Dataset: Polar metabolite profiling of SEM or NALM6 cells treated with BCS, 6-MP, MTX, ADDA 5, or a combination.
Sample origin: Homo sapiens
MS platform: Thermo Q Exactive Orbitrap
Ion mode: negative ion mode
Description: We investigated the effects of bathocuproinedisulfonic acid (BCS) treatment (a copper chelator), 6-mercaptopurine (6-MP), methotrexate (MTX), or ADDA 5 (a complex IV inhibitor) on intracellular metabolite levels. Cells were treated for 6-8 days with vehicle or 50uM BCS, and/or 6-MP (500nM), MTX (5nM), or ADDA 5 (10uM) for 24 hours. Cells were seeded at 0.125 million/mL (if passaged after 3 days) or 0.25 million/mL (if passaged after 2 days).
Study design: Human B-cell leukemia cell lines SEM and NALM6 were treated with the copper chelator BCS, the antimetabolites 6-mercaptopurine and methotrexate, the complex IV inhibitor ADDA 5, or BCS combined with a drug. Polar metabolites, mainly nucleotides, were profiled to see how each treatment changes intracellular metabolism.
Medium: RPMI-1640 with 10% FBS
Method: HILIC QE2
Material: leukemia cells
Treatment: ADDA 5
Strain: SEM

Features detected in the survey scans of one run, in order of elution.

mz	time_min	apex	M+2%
91.022	13.12	3.9e5	-
337.042	13.14	1.2e6	4
521.984	13.22	1.2e6	4
271.473	13.24	2.6e5	-
579.028	13.24	2.4e5	-
543.952	13.26	7.7e5	17
361.042	13.29	3.7e6	3
141.021	13.32	7.9e5	-
312.036	13.32	4.3e5	-
219.015	13.37	7.6e5	-
345.058	13.40	1.1e6	4
117.021	13.40	2.0e5	-
349.042	13.44	2.9e5	-
80.965	13.47	5.9e5	-
518.090	13.47	4.7e5	-
135.031	13.50	7.0e5	-
187.967	13.63	1.9e5	-
259.010	13.65	1.9e5	-
337.042	13.67	1.1e6	-
135.031	13.76	6.5e5	-
394.063	13.81	2.9e5	-
117.021	13.86	3.0e5	-
319.031	13.96	3.7e5	-
173.010	13.96	3.6e5	-
345.058	13.98	8.9e5	6
373.042	13.98	3.9e5	-
240.052	14.00	2.2e6	1
342.045	14.00	1.3e6	-
418.030	14.00	3.9e5	-
110.026	14.01	7.9e5	-
216.052	14.01	5.2e5	-
663.117	14.01	3.1e5	6
159.529	14.01	3.1e5	-
364.026	14.01	2.9e5	-
284.041	14.01	2.8e5	-
172.063	14.01	2.4e5	-
440.011	14.03	2.4e5	-
135.031	14.04	6.6e5	-
273.062	14.04	5.2e5	-
335.062	14.06	7.5e5	4
217.036	14.11	1.9e5	-
275.041	14.14	2.4e5	-
347.026	14.55	1.1e6	3
147.031	14.65	5.7e5	-
229.977	14.65	2.2e5	-
80.965	14.70	5.3e5	-
131.084	14.73	1.3e6	-
178.061	14.73	3.4e5	-
173.106	14.75	3.0e6	-
183.114	14.75	1.1e6	-
138.095	14.75	4.1e5	-
195.087	14.75	3.8e5	-
185.988	14.83	2.1e5	-
94.981	14.90	2.2e6	-
116.930	14.90	4.8e5	-
194.907	14.93	2.6e5	-
519.050	14.93	2.4e5	-
254.982	15.05	2.9e5	-
94.981	15.24	2.2e6	-
170.011	15.34	4.7e5	-
214.000	15.37	8.6e5	-
89.024	15.37	3.1e5	-
94.981	15.50	2.1e6	-
94.981	15.62	2.2e6	-
89.024	15.73	3.1e5	-
378.988	15.81	4.8e5	3
411.963	15.88	2.3e6	-
412.955	15.90	1.0e6	-
432.942	15.91	2.4e5	-
322.980	15.91	1.9e5	-
89.024	16.01	3.1e5	-
111.010	16.12	3.9e5	-
87.009	16.12	3.1e5	-
89.024	16.12	3.0e5	-
141.003	16.19	1.9e5	-
335.008	16.22	1.8e5	-
135.031	16.25	5.1e5	-
89.024	16.27	3.1e5	-
105.020	16.30	3.1e5	-
166.055	16.32	2.0e5	-
147.031	16.53	3.9e5	-
118.943	16.53	3.0e5	-
363.977	16.60	6.6e5	4
89.024	16.71	3.2e5	-
111.010	16.74	3.7e5	-
105.020	17.05	3.1e5	-
172.959	17.05	2.6e5	-
94.981	17.07	2.0e6	-
111.010	17.07	3.6e5	-
135.031	17.13	5.1e5	-
105.020	17.15	2.9e5	-
89.024	17.28	3.0e5	-
101.025	17.36	2.7e5	-
94.981	17.44	1.9e6	-
135.031	17.44	5.1e5	-
89.024	17.59	3.0e5	-
105.020	17.67	3.0e5	-
94.981	17.77	1.9e6	-
135.031	17.77	4.8e5	-
105.020	17.77	3.0e5	-
180.959	17.87	2.1e5	-
76.970	17.93	2.2e5	-
105.020	17.98	2.9e5	-
105.020	18.13	2.7e5	-
94.993	18.21	2.0e5	-
246.930	18.23	1.9e5	-
80.965	18.34	5.6e5	-
99.009	18.37	2.0e5	-
100.986	18.39	2.4e6	-
111.010	18.39	3.8e5	-
91.022	18.39	3.7e5	-
94.981	18.44	2.2e6	-
365.993	18.48	1.9e5	-
122.964	18.51	2.4e5	-
80.012	18.54	1.3e6	-
162.953	18.54	5.8e5	-
162.905	18.54	3.4e5	-
248.895	18.56	4.1e5	-
76.970	18.56	3.4e5	-
226.019	18.56	2.1e5	-
180.927	18.59	1.1e6	-
162.954	18.59	9.1e5	-
122.974	18.59	2.7e5	-
188.931	18.59	2.4e5	-
230.948	18.59	2.0e5	-
392.855	18.61	7.2e5	-
498.819	18.61	2.7e5	-
79.865	18.61	2.2e5	-
564.792	18.61	1.8e5	-
145.985	18.63	3.5e6	-
204.971	18.63	3.1e6	-
80.012	18.63	1.7e6	-
171.961	18.63	7.9e5	-
164.979	18.63	5.1e5	-
588.836	18.63	3.3e5	-
103.414	18.63	2.3e5	-
163.995	18.63	2.2e5	-
140.979	18.66	2.5e6	-
844.726	18.66	2.0e6	-
336.900	18.66	1.5e6	-
352.862	18.66	1.0e6	-
184.969	18.66	1.0e6	-
482.871	18.66	9.5e5	-
144.977	18.66	9.4e5	-
633.297	18.66	7.8e5	-
983.676	18.66	6.2e5	-
228.923	18.66	6.0e5	-
826.733	18.66	5.1e5	-
220.919	18.66	4.6e5	-
759.763	18.66	4.0e5	-
653.796	18.66	3.5e5	-
228.917	18.66	3.4e5	-
182.924	18.66	3.2e5	-
156.956	18.66	3.1e5	-
527.330	18.66	2.5e5	-
99.006	18.66	2.4e5	-
726.780	18.66	2.1e5	-
123.005	18.66	1.9e5	-
454.852	18.66	1.9e5	-
416.899	18.68	1.3e6	-
334.880	18.68	2.7e5	-
394.852	18.68	2.7e5	-
481.888	18.68	1.9e5	-
376.907	18.68	1.7e6	-
897.707	18.68	1.5e6	-
348.888	18.68	1.3e6	-
286.890	18.68	1.1e6	-
442.865	18.68	1.1e6	-
666.282	18.68	9.2e5	-
256.927	18.68	8.7e5	-
343.897	18.68	8.4e5	-
190.956	18.68	7.6e5	-
950.691	18.68	7.4e5	-
789.407	18.68	6.8e5	-
296.919	18.68	6.7e5	-
614.803	18.68	6.0e5	-
792.244	18.68	5.7e5	-
732.094	18.68	5.0e5	-
754.086	18.68	4.7e5	-
334.913	18.68	4.3e5	-
845.228	18.68	4.3e5	-
288.887	18.68	3.5e5	-
772.749	18.68	3.0e5	-
103.414	18.68	2.8e5	-
825.062	18.68	2.4e5	-
620.814	18.68	2.4e5	-
134.974	18.68	2.3e5	-
73.978	18.68	2.0e5	-
295.405	18.70	6.9e5	-
560.317	18.70	5.8e5	-
362.891	18.70	5.8e5	-
458.827	18.70	4.1e5	-
383.889	18.70	2.4e5	-
738.759	18.71	3.6e6	-
791.743	18.71	2.6e6	-
652.791	18.71	2.5e6	-
96.988	18.71	2.3e6	-
206.951	18.71	2.0e6	-
368.384	18.71	1.9e6	-
758.757	18.71	1.6e6	-
908.710	18.71	1.4e6	-
970.687	18.71	1.1e6	-
802.741	18.71	8.0e5	-
772.248	18.71	6.8e5	-
686.280	18.71	6.3e5	-
91.639	18.71	5.0e5	-
402.884	18.71	4.1e5	-
898.209	18.71	4.0e5	-
468.855	18.71	3.5e5	-
315.402	18.71	3.4e5	-
873.381	18.71	3.2e5	-
696.773	18.71	3.2e5	-
335.398	18.71	2.7e5	-
225.969	18.71	2.6e5	-
767.746	18.71	2.1e5	-
401.081	18.71	1.9e5	-
449.861	18.73	3.4e5	-
354.859	18.73	3.0e5	-
314.900	18.73	3.0e6	-
579.811	18.73	2.9e6	-
310.935	18.73	2.1e6	-
348.388	18.73	2.1e6	-
312.914	18.73	2.1e6	-
453.850	18.73	2.0e6	-
401.370	18.73	1.9e6	-
277.925	18.73	1.6e6	-
877.711	18.73	1.5e6	-
82.975	18.73	1.3e6	-
480.853	18.73	1.1e6	-
246.898	18.73	1.1e6	-
203.987	18.73	1.1e6	-
739.261	18.73	9.6e5	-
613.300	18.73	7.9e5	-
237.932	18.73	7.4e5	-
522.863	18.73	5.3e5	-
683.442	18.73	5.0e5	-
654.790	18.73	3.3e5	-
82.973	18.73	3.1e5	-
79.865	18.73	3.1e5	-
878.213	18.73	3.1e5	-
211.954	18.73	2.7e5	-
375.923	18.73	2.7e5	-
489.853	18.73	2.5e5	-
124.003	18.73	2.3e5	-
161.953	18.73	1.9e5	-
91.638	18.73	1.9e5	-
269.958	18.75	1.4e6	-
526.828	18.75	1.2e6	-
454.352	18.75	2.7e5	-
771.747	18.75	2.8e6	-
164.965	18.75	1.3e6	-
864.722	18.75	1.1e6	-
767.417	18.75	4.8e5	-
825.229	18.75	4.6e5	-
932.698	18.75	4.3e5	-
484.851	18.75	3.5e5	-
162.970	18.75	3.4e5	-
838.395	18.75	3.0e5	-
873.716	18.75	2.5e5	-
246.942	18.75	2.3e5	-
580.313	18.77	4.7e5	-
270.942	18.78	2.3e6	-
309.951	18.78	1.2e6	-
719.265	18.78	8.4e5	-
162.954	18.78	8.3e5	-
190.944	18.78	5.8e5	-
272.921	18.78	5.6e5	-
838.061	18.78	5.1e5	-
895.372	18.78	4.3e5	-
244.963	18.78	4.2e5	-
944.027	18.78	3.0e5	-
692.785	18.78	3.0e5	-
845.729	18.78	2.7e5	-
243.979	18.78	2.3e5	-
230.936	18.80	1.9e6	-
122.974	18.80	3.4e5	-
420.864	18.80	2.8e5	-
878.713	18.80	2.6e5	-
256.236	18.80	2.1e5	-
235.122	18.80	1.9e5	-
185.977	18.83	5.5e5	-
860.051	18.83	4.4e5	-
124.973	18.83	3.4e5	-
789.740	18.85	2.2e5	-
228.842	18.87	2.8e5	-
162.907	18.88	3.9e5	-
966.015	18.88	3.1e5	-
122.964	18.88	2.8e5	-
162.971	18.90	2.3e5	-
94.981	18.92	2.3e6	-
162.955	18.95	6.0e5	-
118.943	19.07	1.9e5	-
673.769	19.16	2.0e5	-
693.765	19.17	2.3e5	-
799.730	19.17	2.2e5	-
726.750	19.17	2.1e5	-
746.746	19.17	2.1e5	-
779.733	19.17	2.0e5	-
852.713	19.17	2.0e5	-
640.782	19.19	2.1e5	-
408.855	19.19	5.0e5	-
355.873	19.19	4.1e5	-
840.704	19.19	3.7e5	-
375.869	19.19	3.2e5	-
734.737	19.19	2.6e5	-
946.669	19.19	2.3e5	-
620.786	19.19	1.9e5	-
628.773	19.21	4.2e5	-
456.835	19.22	7.5e5	-
522.806	19.22	4.1e5	8
562.800	19.22	2.5e5	-
310.878	19.24	1.9e6	7
350.870	19.24	1.4e6	5
416.842	19.24	1.3e6	5
244.906	19.24	2.9e6	7
363.860	19.24	2.2e5	-
856.678	19.24	2.2e5	-
284.898	19.24	2.1e5	-
750.713	19.24	1.9e5	-
578.774	19.24	1.9e5	-
644.747	19.26	2.3e5	11
472.808	19.27	4.7e5	14
538.780	19.27	3.2e5	21
424.829	19.27	2.1e5	-
432.816	19.29	7.8e5	14
178.935	19.29	2.3e6	-
366.844	19.29	8.8e5	13
554.755	19.29	2.4e5	25
180.933	19.29	1.9e5	-
488.782	19.31	3.9e5	20
326.852	19.32	1.3e6	13
72.970	19.32	1.1e6	-
448.790	19.32	5.8e5	22
570.729	19.34	2.4e5	29
260.880	19.35	2.0e6	13
182.932	19.35	7.8e5	-
140.941	19.35	2.1e5	-
99.009	19.35	1.9e5	-
504.756	19.37	3.2e5	25
138.943	19.37	3.0e6	-
382.818	19.37	7.0e5	-
344.824	19.40	2.6e5	-
586.703	19.40	2.2e5	-
161.959	19.40	2.0e5	-
194.909	19.45	5.5e5	-
278.852	19.45	3.8e5	-
276.854	19.47	1.8e6	-
602.677	19.47	2.1e5	-
482.736	19.47	1.9e5	-
618.652	19.49	1.9e5	-
139.977	19.50	1.2e6	-
160.951	19.52	2.0e6	-
358.800	19.52	1.2e6	-
198.906	19.52	1.1e6	-
118.959	19.52	4.5e5	-
360.798	19.52	3.2e5	-
536.704	19.54	2.2e5	-
72.970	19.55	1.8e6	-
95.986	19.55	1.6e6	-
154.917	19.55	1.4e6	-
292.828	19.55	9.8e5	-
414.766	19.55	5.7e5	-
156.915	19.57	1.9e5	-
294.826	19.59	2.9e5	-
374.774	19.60	6.1e5	34
496.712	19.60	4.3e5	-
430.740	19.60	2.7e5	-
416.764	19.62	1.9e5	-
498.710	19.62	1.9e5	-
